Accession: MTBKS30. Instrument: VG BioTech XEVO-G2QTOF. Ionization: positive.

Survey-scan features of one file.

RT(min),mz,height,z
4.01,110.522,1.4e2,-
4.01,112.017,4.6e2,-
4.01,234.074,2.2e2,-
4.01,163.040,1.8e2,-
4.01,135.116,1.7e2,-
4.02,219.101,2.3e2,-
4.02,154.991,2.0e2,-
4.02,199.989,1.9e2,-
4.02,111.984,1.5e2,-
4.02,147.931,1.4e2,-
4.02,167.104,1.4e2,-
4.03,448.127,1.8e2,-
4.03,290.039,1.7e2,-
4.03,169.089,1.3e2,-
4.03,169.976,4.1e2,-
4.03,371.144,2.9e2,-
4.03,147.043,1.9e2,-
4.03,613.164,1.8e2,-
4.03,153.126,1.8e2,-
4.03,141.089,1.6e2,-
4.04,128.951,4.2e2,-
4.04,186.956,3.9e2,-
4.04,139.989,1.5e2,-
4.04,163.037,4.4e2,1
4.04,154.989,1.8e2,-
4.04,371.149,1.7e2,-
4.04,116.072,1.7e2,-
4.04,120.042,1.3e2,-
4.05,612.173,2.9e2,-
4.05,113.963,1.3e2,-
4.05,130.008,3.0e2,-
4.05,116.068,1.7e2,-
4.05,143.039,1.6e2,-
4.05,125.096,1.7e2,-
4.06,163.040,4.0e2,-
4.06,102.013,1.6e2,-
4.06,445.318,1.6e2,-
4.06,391.281,1.2e2,-
4.07,972.459,1.4e2,-
4.07,501.286,1.4e2,-
